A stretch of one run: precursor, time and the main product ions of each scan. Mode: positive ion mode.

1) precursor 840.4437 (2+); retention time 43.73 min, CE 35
244.096(4); 331.089(4); 530.835(11); 620.429(8); 644.084(3); 652.926(100); 653.586(5); 696.359(5); 725.629(4); 734.449(81); 735.105(7); 767.498(6); 906.540(4); 1060.648(53); 1061.648(9); 1224.672(4); 1236.667(5); 1304.686(36); 1305.621(6); 1323.680(4); 1436.701(38); 1437.795(5)

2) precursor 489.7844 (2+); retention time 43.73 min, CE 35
326.187(68); 327.206(28); 636.480(3); 653.385(83); 654.405(100); 655.476(7)

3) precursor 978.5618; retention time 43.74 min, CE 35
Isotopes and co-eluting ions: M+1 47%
326.230(9); 327.348(4); 340.283(4); 453.279(7); 454.312(5); 522.272(7); 523.326(9); 618.629(6); 619.403(9); 635.422(28); 636.411(67); 637.386(31); 653.418(55); 654.403(100); 655.482(14); 751.549(3); 778.477(12); 779.482(42); 780.424(7); 961.505(3)

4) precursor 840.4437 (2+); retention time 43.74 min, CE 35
331.130(4); 530.948(7); 620.377(12); 621.399(4); 653.132(100); 654.095(12); 696.524(4); 734.686(88); 735.597(14); 767.598(7); 984.568(4); 1060.630(38); 1061.599(20); 1062.633(7); 1121.670(5); 1236.696(4); 1304.691(27); 1305.693(20); 1306.800(4); 1436.787(26); 1437.749(24); 1438.820(7)

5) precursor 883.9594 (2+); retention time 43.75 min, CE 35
463.249(5); 644.206(6); 652.928(33); 679.504(6); 696.363(4); 707.411(17); 734.465(44); 762.506(4); 784.090(9); 802.037(6); 810.916(11); 1060.520(41); 1061.662(7); 1207.785(6); 1224.773(7); 1303.962(9); 1304.687(61); 1305.826(4); 1467.780(11); 1523.227(50); 1523.897(100); 1524.865(16)

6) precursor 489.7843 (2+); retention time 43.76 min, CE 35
326.219(65); 327.340(26); 635.453(3); 636.375(4); 653.370(97); 654.396(100); 655.551(3)

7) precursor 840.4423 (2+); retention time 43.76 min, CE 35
244.194(4); 530.984(9); 592.331(4); 620.352(8); 644.171(4); 653.144(100); 653.995(13); 725.948(4); 734.701(79); 735.564(14); 984.517(4); 1060.629(33); 1061.646(22); 1062.664(6); 1236.891(4); 1304.660(22); 1305.726(15); 1306.791(5); 1323.826(4); 1436.779(24); 1437.797(23); 1438.766(7)

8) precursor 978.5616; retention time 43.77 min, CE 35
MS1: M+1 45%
326.209(6); 327.387(3); 340.253(3); 453.263(4); 454.222(7); 522.190(7); 523.408(8); 618.351(4); 619.352(9); 635.402(24); 636.387(58); 637.380(28); 638.415(5); 653.418(56); 654.409(100); 655.479(19); 778.433(11); 779.446(43); 780.451(10); 961.570(3); 962.481(4)

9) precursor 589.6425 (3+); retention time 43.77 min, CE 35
244.205(8); 300.264(4); 463.334(7); 530.965(7); 652.879(34); 653.565(6); 707.306(3); 712.764(4); 734.400(38); 735.050(10); 748.625(4); 753.385(10); 754.153(5); 762.478(100); 784.088(48)

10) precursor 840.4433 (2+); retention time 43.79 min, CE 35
244.105(4); 531.119(10); 620.368(9); 644.140(5); 653.155(100); 654.002(12); 696.388(4); 734.711(75); 735.577(9); 768.151(4); 1060.624(29); 1061.671(20); 1062.692(5); 1121.688(4); 1236.827(4); 1304.623(23); 1305.741(16); 1306.669(7); 1323.819(4); 1436.777(26); 1437.784(18); 1438.749(5)

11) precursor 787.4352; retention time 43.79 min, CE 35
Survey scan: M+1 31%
323.227(16); 324.244(4); 412.191(4); 470.354(12); 471.403(4); 509.383(4); 539.345(7); 543.446(30); 544.440(11); 557.361(10); 558.383(6); 621.419(4); 628.445(6); 638.422(37); 639.396(25); 640.500(17); 641.491(11); 656.403(100); 657.412(69); 752.421(3); 769.448(14); 770.470(16)

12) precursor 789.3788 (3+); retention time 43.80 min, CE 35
341.265(7); 640.428(5); 657.612(5); 658.456(8); 677.450(5); 874.733(3); 940.241(8); 1013.660(100); 1062.059(5); 1895.353(4); 1958.254(13); 1963.295(3); 1980.739(11); 1992.922(32); 1998.113(4); 1999.057(12)

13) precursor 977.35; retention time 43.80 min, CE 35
560.425(18); 645.455(24); 653.550(34); 654.341(17); 819.425(39); 837.907(23); 839.910(28); 885.029(64); 886.303(36); 896.799(25); 920.828(21); 923.679(45); 931.467(80); 933.388(29); 938.471(50); 940.789(72); 943.816(100); 958.531(17); 959.658(88); 962.471(20); 963.953(77); 964.615(25)

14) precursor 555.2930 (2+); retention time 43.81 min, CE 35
245.201(22); 481.907(9); 489.269(15); 522.485(8); 621.445(33); 865.514(100); 866.586(19)

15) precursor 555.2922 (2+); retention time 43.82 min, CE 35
245.124(21); 481.858(10); 489.227(15); 522.430(7); 621.421(35); 622.582(3); 865.551(100); 866.573(13)

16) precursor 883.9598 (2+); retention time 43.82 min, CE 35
463.225(7); 652.923(31); 689.528(7); 707.570(20); 734.446(66); 735.152(14); 783.935(12); 811.013(14); 865.837(8); 1059.951(9); 1060.646(45); 1061.505(14); 1207.802(8); 1224.636(7); 1304.018(13); 1304.734(87); 1305.698(10); 1323.570(7); 1467.777(11); 1522.927(22); 1523.818(100); 1524.945(9)

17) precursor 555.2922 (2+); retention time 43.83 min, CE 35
245.118(32); 392.224(3); 481.961(10); 489.234(19); 490.248(5); 522.394(8); 621.463(35); 622.516(11); 865.527(100); 866.570(50)

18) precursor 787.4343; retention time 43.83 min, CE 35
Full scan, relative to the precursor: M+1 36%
323.268(13); 324.353(3); 394.128(5); 412.220(5); 470.259(8); 471.351(5); 539.399(5); 540.427(3); 543.318(29); 544.350(12); 557.308(9); 558.429(6); 628.333(5); 629.497(6); 638.391(34); 639.389(25); 640.459(16); 641.440(12); 656.364(100); 657.395(67); 769.433(13); 770.443(13)

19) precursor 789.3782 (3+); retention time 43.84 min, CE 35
341.355(9); 630.588(3); 639.284(4); 640.432(7); 656.460(3); 657.393(7); 658.377(21); 677.258(5); 771.520(4); 874.453(3); 940.131(7); 1013.669(100); 1062.087(4); 1878.337(4); 1898.766(9); 1921.261(5); 1966.736(10); 1980.881(6); 1981.996(5); 1985.314(9); 1993.183(4); 1995.681(4)

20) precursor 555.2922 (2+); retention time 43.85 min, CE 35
245.085(23); 481.898(8); 489.258(18); 522.519(7); 621.413(33); 622.557(5); 865.540(100); 866.603(19)

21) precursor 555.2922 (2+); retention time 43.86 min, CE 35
245.154(29); 482.032(9); 489.264(18); 490.385(4); 522.413(8); 550.400(4); 621.447(34); 622.411(11); 865.547(100); 866.581(46)

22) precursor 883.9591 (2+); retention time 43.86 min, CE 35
463.132(10); 652.976(48); 696.386(10); 707.379(20); 734.487(80); 735.279(5); 783.975(15); 810.893(7); 865.998(6); 1060.604(73); 1061.782(7); 1071.526(8); 1207.487(11); 1286.759(5); 1303.958(7); 1304.701(100); 1305.638(15); 1323.705(10); 1467.772(12); 1523.141(22); 1523.838(91); 1524.988(9)

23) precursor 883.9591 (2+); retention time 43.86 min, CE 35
463.176(9); 530.801(6); 652.839(36); 653.472(17); 696.410(9); 707.389(19); 708.385(6); 734.655(100); 784.098(20); 810.899(11); 1060.624(53); 1061.664(21); 1071.616(6); 1208.722(8); 1304.056(8); 1304.681(90); 1305.632(44); 1323.641(7); 1467.690(8); 1523.060(10); 1523.916(58); 1524.870(40)

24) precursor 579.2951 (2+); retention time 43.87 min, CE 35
229.094(9); 440.340(53); 513.760(5); 553.416(4); 556.325(10); 561.721(4); 570.590(4); 605.311(4); 700.363(6); 718.391(100); 761.568(4); 912.335(6); 929.389(56)

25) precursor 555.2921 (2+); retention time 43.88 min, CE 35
245.102(26); 481.858(7); 482.482(4); 489.249(17); 490.254(4); 522.473(6); 621.437(33); 622.547(9); 865.558(100); 866.546(47); 867.538(4)

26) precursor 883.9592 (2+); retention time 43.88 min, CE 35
463.241(9); 652.929(49); 653.552(16); 689.391(6); 696.406(7); 707.392(20); 708.333(8); 734.691(100); 784.196(12); 866.377(7); 1060.571(63); 1061.599(29); 1071.651(6); 1208.737(9); 1304.660(98); 1305.688(53); 1323.740(9); 1410.840(6); 1467.769(9); 1468.723(6); 1523.693(70); 1524.772(43)

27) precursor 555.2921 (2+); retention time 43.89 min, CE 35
245.113(35); 246.199(3); 482.026(15); 489.266(23); 490.259(5); 522.453(6); 550.385(7); 621.459(41); 622.478(16); 865.577(100); 866.562(54); 867.543(14)

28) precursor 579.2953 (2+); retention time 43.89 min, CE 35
229.226(10); 440.298(54); 513.606(7); 556.459(14); 700.300(6); 718.366(100); 912.496(4); 929.453(58)

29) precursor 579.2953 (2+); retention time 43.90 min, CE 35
229.150(9); 423.419(3); 440.289(57); 441.348(10); 513.846(7); 553.361(5); 556.601(20); 570.760(6); 605.296(3); 700.382(8); 718.314(100); 719.331(25); 929.418(54); 930.481(16)

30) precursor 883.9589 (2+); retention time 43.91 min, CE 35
435.325(6); 463.201(10); 530.939(6); 653.104(58); 689.427(7); 707.435(25); 734.644(98); 784.242(20); 811.062(6); 1060.577(56); 1061.618(34); 1207.966(9); 1208.786(7); 1304.723(100); 1305.789(51); 1323.791(6); 1411.696(7); 1467.864(7); 1468.912(6); 1523.138(8); 1523.828(43); 1524.870(33)

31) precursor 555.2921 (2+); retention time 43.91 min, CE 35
245.109(36); 246.145(4); 482.092(14); 489.284(21); 490.327(6); 522.477(7); 550.413(4); 621.465(43); 622.530(16); 865.576(100); 866.596(61); 867.649(14)

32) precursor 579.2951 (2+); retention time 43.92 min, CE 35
229.183(10); 440.250(48); 513.707(5); 556.322(10); 700.343(5); 718.359(100); 912.387(5); 929.398(56)

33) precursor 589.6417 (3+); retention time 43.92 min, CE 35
244.069(8); 254.964(5); 299.993(7); 418.372(3); 435.346(5); 463.095(12); 523.016(8); 531.008(19); 604.571(3); 653.074(100); 706.009(4); 707.425(5); 725.759(3); 734.628(61); 753.517(17); 762.415(58); 763.018(26); 775.115(3); 784.087(53); 810.878(4); 811.664(5); 1061.666(6)

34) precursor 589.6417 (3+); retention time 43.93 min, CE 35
201.025(5); 244.106(14); 255.238(6); 300.107(10); 435.315(8); 453.687(5); 463.094(19); 523.006(8); 531.030(23); 652.948(100); 653.564(45); 706.108(10); 707.379(10); 734.706(98); 735.638(4); 753.417(16); 754.050(11); 762.388(75); 763.041(62); 784.136(79); 810.936(9); 811.538(5)

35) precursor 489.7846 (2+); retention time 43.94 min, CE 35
326.241(51); 653.356(100)

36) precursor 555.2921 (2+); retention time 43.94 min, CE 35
245.120(33); 246.181(3); 482.072(12); 489.274(22); 490.385(6); 522.475(7); 523.357(3); 546.469(3); 550.506(5); 621.449(37); 622.481(16); 865.572(100); 866.553(57); 867.579(14)

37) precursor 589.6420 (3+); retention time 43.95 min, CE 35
200.984(4); 244.181(9); 255.141(3); 300.091(8); 435.291(4); 463.209(15); 523.081(6); 531.063(19); 653.179(93); 706.156(5); 707.333(6); 734.709(71); 749.082(3); 753.370(8); 754.007(7); 762.682(100); 784.151(63); 784.971(5); 810.877(6); 811.499(6); 1060.678(4); 1061.658(4)

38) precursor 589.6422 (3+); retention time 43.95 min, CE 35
200.963(4); 244.152(10); 300.093(6); 418.186(3); 435.362(8); 453.823(3); 463.242(15); 522.748(4); 531.007(15); 644.306(3); 653.040(99); 705.866(7); 707.446(8); 734.622(67); 748.701(7); 753.621(17); 762.580(100); 784.121(55); 811.147(12); 1060.630(4); 1061.695(6)

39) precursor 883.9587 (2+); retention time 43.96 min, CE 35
463.225(6); 653.320(54); 654.240(10); 689.443(6); 707.315(11); 708.373(10); 735.145(100); 784.483(16); 811.426(10); 1060.544(21); 1061.572(41); 1062.580(20); 1063.577(6); 1208.701(6); 1209.720(6); 1304.717(24); 1305.751(78); 1306.666(34); 1307.748(7); 1524.048(11); 1524.828(39); 1525.852(25)

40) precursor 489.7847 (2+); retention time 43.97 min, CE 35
326.260(55); 653.368(100)

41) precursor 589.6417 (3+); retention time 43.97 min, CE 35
201.028(4); 244.182(9); 300.125(6); 435.473(7); 463.176(13); 523.299(7); 531.104(18); 653.113(100); 654.015(6); 706.160(3); 707.337(8); 734.430(39); 735.150(31); 753.322(7); 753.925(10); 762.655(92); 763.503(6); 783.911(29); 784.541(32); 811.180(12); 1060.749(4); 1061.560(4)

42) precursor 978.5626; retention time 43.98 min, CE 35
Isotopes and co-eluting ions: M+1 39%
326.175(7); 453.388(7); 522.210(10); 618.425(11); 635.385(56); 636.489(22); 653.381(100); 750.506(4); 778.524(40)

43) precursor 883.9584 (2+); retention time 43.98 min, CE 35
463.189(10); 531.380(8); 653.312(58); 653.964(15); 707.428(15); 708.440(17); 734.902(99); 735.650(34); 784.567(25); 811.441(14); 1060.621(32); 1061.621(46); 1062.624(22); 1209.681(9); 1304.663(36); 1305.676(100); 1306.724(42); 1307.687(8); 1324.683(8); 1523.933(11); 1524.853(50); 1525.803(29)

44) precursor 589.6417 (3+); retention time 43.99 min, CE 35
201.095(5); 244.163(8); 255.128(3); 300.094(9); 435.326(8); 463.270(14); 464.245(3); 523.199(3); 531.016(21); 653.152(100); 654.006(12); 705.991(4); 707.358(7); 734.728(65); 735.665(13); 753.335(7); 754.072(12); 762.640(95); 763.515(13); 783.907(30); 784.547(32); 811.274(8)

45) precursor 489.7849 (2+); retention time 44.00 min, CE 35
326.212(51); 635.429(4); 653.363(100)

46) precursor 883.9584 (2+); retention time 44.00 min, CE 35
463.244(7); 653.303(56); 654.129(16); 707.370(15); 708.384(14); 734.921(98); 735.680(29); 784.338(13); 784.984(8); 811.367(9); 1060.606(36); 1061.638(46); 1062.728(18); 1304.724(39); 1305.748(100); 1306.743(32); 1324.681(8); 1468.713(9); 1523.929(16); 1524.806(60); 1525.815(30); 1526.780(7)

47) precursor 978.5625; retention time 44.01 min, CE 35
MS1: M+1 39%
326.348(6); 340.229(3); 453.212(7); 522.297(9); 618.505(7); 635.388(58); 636.388(20); 653.441(100); 750.519(5); 778.463(37); 960.700(5)

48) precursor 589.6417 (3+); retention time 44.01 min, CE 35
201.058(4); 244.191(9); 255.009(3); 300.159(5); 435.506(6); 463.169(17); 523.221(7); 531.104(18); 653.140(100); 654.047(13); 706.101(3); 707.347(9); 734.482(36); 735.166(41); 748.658(4); 753.652(17); 762.675(91); 763.519(14); 784.186(55); 784.985(11); 811.243(12); 1061.708(4)

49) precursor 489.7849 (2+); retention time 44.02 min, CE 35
326.240(49); 653.376(100); 654.369(7)

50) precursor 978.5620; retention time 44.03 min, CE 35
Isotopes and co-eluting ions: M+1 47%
326.232(7); 340.305(4); 453.354(10); 522.322(10); 618.460(11); 635.399(52); 636.406(24); 653.390(100); 750.497(3); 778.491(36); 960.641(3)

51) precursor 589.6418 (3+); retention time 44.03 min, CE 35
200.930(3); 244.240(11); 300.090(9); 435.345(6); 463.165(14); 523.150(9); 531.074(17); 653.164(100); 654.087(11); 706.133(7); 707.411(6); 734.730(68); 735.586(9); 753.461(12); 754.133(11); 762.724(86); 763.568(11); 784.174(53); 785.104(13); 810.804(4); 811.488(8); 1061.670(5)

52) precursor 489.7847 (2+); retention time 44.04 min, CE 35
326.221(51); 653.356(100); 654.492(9)

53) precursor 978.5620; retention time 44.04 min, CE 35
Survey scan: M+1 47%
326.302(7); 340.248(5); 453.353(8); 454.268(9); 522.393(10); 523.250(6); 607.431(6); 608.363(4); 618.488(18); 619.466(10); 635.370(64); 636.368(55); 637.319(22); 653.395(100); 654.410(63); 750.582(6); 778.538(26); 779.460(31); 938.420(3); 955.327(4); 960.655(4); 961.552(8)

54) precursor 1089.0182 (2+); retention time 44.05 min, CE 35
960.192(4); 1047.191(40); 1053.272(17); 1062.211(100); 1071.275(13); 1708.806(5); 1744.716(4); 1983.869(6); 1994.475(4); 1995.655(5)

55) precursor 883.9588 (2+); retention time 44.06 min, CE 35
463.113(8); 531.150(7); 653.269(64); 696.434(7); 707.418(18); 708.462(8); 734.715(100); 735.562(14); 784.121(14); 1060.594(58); 1061.623(30); 1207.526(7); 1208.676(8); 1304.682(87); 1305.728(51); 1306.729(19); 1410.691(7); 1467.742(9); 1468.794(8); 1523.794(40); 1524.831(33); 1525.902(13)

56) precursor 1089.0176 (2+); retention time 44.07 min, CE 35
415.281(3); 960.283(5); 1008.419(4); 1047.287(46); 1053.359(22); 1062.252(100); 1063.440(3); 1071.236(15); 1708.905(5); 1744.836(6); 1909.001(16); 1913.400(12); 1914.805(4); 1921.759(4); 1933.755(16); 1945.341(3); 1951.984(4); 1967.408(4)

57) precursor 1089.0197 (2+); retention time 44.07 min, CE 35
945.181(5); 960.017(4); 978.120(8); 1008.129(7); 1047.062(43); 1053.106(19); 1062.019(100); 1071.211(12); 1678.719(4); 1708.679(11); 1744.947(5); 1877.829(16); 1911.019(6); 1943.225(6); 1959.739(7); 1961.360(35); 1966.218(5); 1969.163(12); 1974.542(8); 1980.080(23); 1995.664(5); 1999.901(13)

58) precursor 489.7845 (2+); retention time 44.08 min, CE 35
326.232(52); 653.374(100); 654.507(7)

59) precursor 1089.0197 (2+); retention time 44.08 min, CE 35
978.218(4); 1008.482(4); 1047.388(34); 1048.259(7); 1053.445(16); 1062.429(100); 1063.201(14); 1071.326(15); 1744.847(4); 1745.908(3)

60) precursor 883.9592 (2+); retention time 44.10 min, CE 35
300.138(7); 463.239(9); 530.915(10); 653.156(63); 689.344(6); 707.385(22); 708.323(9); 734.667(100); 735.505(19); 784.212(15); 1060.571(52); 1061.605(35); 1062.712(8); 1208.597(12); 1304.695(91); 1305.740(66); 1306.771(21); 1467.771(15); 1468.923(6); 1523.792(53); 1524.781(46); 1525.918(11)

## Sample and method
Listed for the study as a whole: food metagenome, blank sample
Mass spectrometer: LTQ-FT (Thermo Fisher Scientific)
Sample: food: Lactic acid bacteria beverages; organism: food metagenome
Dataset: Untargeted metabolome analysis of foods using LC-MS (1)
